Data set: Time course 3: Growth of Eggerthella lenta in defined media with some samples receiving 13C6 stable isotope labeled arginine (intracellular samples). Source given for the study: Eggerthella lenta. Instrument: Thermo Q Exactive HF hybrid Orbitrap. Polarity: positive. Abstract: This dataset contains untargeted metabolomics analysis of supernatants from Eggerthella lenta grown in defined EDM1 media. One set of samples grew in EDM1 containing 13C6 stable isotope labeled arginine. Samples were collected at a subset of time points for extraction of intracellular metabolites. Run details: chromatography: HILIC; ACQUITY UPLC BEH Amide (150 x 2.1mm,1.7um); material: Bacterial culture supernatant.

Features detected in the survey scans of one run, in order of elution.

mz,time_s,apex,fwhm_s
102.128,303,7.3e5,76
214.144,303,1.9e5,12
117.102,303,1.2e5,97
140.082,303,1.1e5,5
127.087,303,7.7e4,17
184.540,303,7.3e4,36
183.984,303,6.6e4,6
702.233,303,5.6e4,7
140.967,303,5.0e4,5
129.066,303,4.8e4,48
187.127,304,2.1e5,346
100.022,304,1.5e5,34
214.053,304,6.6e4,3
254.223,304,5.4e4,34
610.547,304,4.7e4,7
343.212,304,4.6e4,108
77.039,304,6.4e5,3
113.164,304,1.5e5,5
303.174,304,1.1e5,7
213.975,304,5.4e4,24
240.991,304,5.3e4,9
142.004,305,1.8e5,69
345.894,305,1.5e5,6
112.087,305,1.0e5,4
215.104,305,9.4e4,9
122.964,305,4.9e4,34
214.033,305,3.2e5,17
141.953,305,1.8e5,17
214.116,305,1.6e5,9
214.060,305,1.1e5,14
214.130,305,5.6e4,5
196.161,306,2.5e5,10
632.394,306,5.1e4,3
127.098,307,4.9e5,4
214.147,307,3.3e5,14
158.024,307,8.5e4,6
214.030,308,2.7e5,5
196.180,308,2.1e5,22
473.341,308,8.3e4,10
109.022,308,7.5e4,9
206.048,308,4.7e4,3
226.192,308,4.5e4,12
214.119,308,1.2e5,11
215.104,308,1.0e5,21
197.168,308,9.8e4,6
198.196,308,8.9e4,11
194.118,308,5.2e4,10
156.102,308,4.8e4,21
196.145,308,4.7e4,6
231.103,309,6.1e4,6
101.096,310,6.5e4,38
371.316,310,4.6e4,26
85.076,310,7.8e5,2
196.159,310,2.1e5,34
137.046,310,1.4e5,5
646.901,310,4.5e4,5
104.071,311,9.7e4,6
217.098,311,7.0e4,26
157.097,311,5.3e4,15
112.076,311,4.9e4,11
110.020,311,7.6e5,16
214.070,312,3.4e5,3
99.014,312,1.2e5,8
60.058,312,1.1e5,14
143.959,312,3.9e5,28
152.047,312,7.7e4,26
125.090,312,7.5e4,45
313.143,312,5.7e4,101
214.150,313,2.7e5,7
214.060,313,8.4e4,6
86.097,314,8.0e5,8
60.045,314,7.9e5,40
115.087,315,3.8e5,44
214.140,315,6.9e4,6
115.979,315,4.7e4,22
214.131,315,7.3e4,13
141.968,315,6.1e4,6
183.000,315,4.6e4,12
86.060,316,1.8e5,24
214.028,316,1.1e5,5
213.207,316,6.1e4,13
214.211,316,4.5e4,11
112.956,316,1.1e5,19
198.160,316,7.9e4,17
197.169,316,7.6e4,4
231.130,316,6.6e4,6
140.967,316,4.7e4,12
77.039,318,7.0e5,10
214.055,318,8.7e4,9
214.972,318,1.7e5,3
213.213,318,1.5e5,5
214.112,319,2.1e5,6
60.045,319,7.6e5,5
73.065,319,3.0e5,29
214.064,319,1.9e5,7
99.014,319,1.2e5,3
166.073,319,1.1e5,5
196.120,319,7.2e4,30
196.156,320,9.4e4,5
131.118,321,3.8e5,72
214.029,321,2.0e5,3
145.097,321,1.2e5,73
198.196,321,8.5e4,4
84.045,321,5.9e4,23
75.100,322,8.0e5,5
60.064,322,3.2e5,54
214.149,322,2.7e5,5
74.094,322,1.4e5,11
214.056,322,9.4e4,3
86.096,322,7.9e5,12
196.160,322,2.4e5,32
99.014,322,1.3e5,4
214.126,322,7.0e4,6
100.932,323,1.6e5,23
169.097,323,9.2e4,4
194.118,323,8.1e4,10
198.195,323,7.4e4,7
127.087,323,7.3e4,43
392.247,323,6.3e4,33
135.121,323,5.5e4,34
196.150,323,5.5e4,7
159.027,323,5.4e4,6
562.344,323,4.8e4,7
404.816,323,4.6e4,17
214.030,323,2.9e5,3
202.180,323,1.0e5,4
200.074,323,4.6e4,37
148.098,324,9.8e4,66
197.168,324,8.3e4,5
134.118,325,6.6e5,74
115.087,325,4.2e5,24
196.180,325,2.2e5,25
198.196,325,8.5e4,12
196.188,325,5.6e4,11
227.220,326,5.0e4,39
60.045,327,6.8e5,7
214.147,327,3.5e5,32
73.076,327,3.3e5,79
104.107,327,1.3e5,8
182.165,327,9.3e4,41
254.223,327,7.2e4,46
196.220,327,7.2e4,22
74.108,327,7.2e4,31
196.153,327,6.4e4,5
190.123,327,5.7e4,73
224.988,327,5.1e4,3
407.823,327,4.7e4,23
214.035,328,2.6e5,8
107.049,329,1.0e5,3
628.383,329,4.9e4,23
77.039,329,7.0e5,6
158.024,329,1.2e5,8
134.081,329,1.0e5,4
241.228,329,8.8e4,9
89.060,329,7.2e4,22
233.122,329,6.4e4,15
86.096,330,7.9e5,6
148.043,330,7.5e4,9
606.370,330,6.0e4,5
97.040,330,4.7e4,53
138.092,330,5.2e5,4
197.168,330,1.0e5,10
77.039,331,6.7e5,3
91.054,331,6.3e4,12
219.048,331,5.6e4,84
170.118,331,5.5e4,29
110.060,332,3.6e5,5
61.040,332,2.2e5,38
196.152,332,7.1e4,11
84.056,332,5.5e4,3
198.179,333,2.1e5,5
214.057,333,6.7e4,7
198.177,334,2.8e5,8
196.160,334,2.5e5,32
99.014,334,7.2e4,9
78.042,334,4.9e4,9
90.091,335,3.8e5,4
214.032,335,3.0e5,6
196.119,335,6.4e4,16
270.098,336,1.3e5,4
70.065,336,7.8e5,3
170.093,336,7.6e4,4
195.123,337,6.4e4,22
116.107,338,5.9e5,115
214.070,338,3.5e5,18
148.043,338,1.1e5,10
158.081,338,1.1e5,51
214.054,338,7.4e4,12
223.054,338,6.2e4,25
141.954,338,5.3e4,8
198.177,338,2.4e5,5
105.045,338,1.9e5,133
159.027,338,5.7e4,16
151.097,338,4.6e4,23
116.071,339,8.0e5,15
60.058,339,1.4e5,21
214.137,339,5.7e4,3
78.042,339,5.6e4,15
209.092,339,5.4e4,64
214.031,339,2.9e5,4
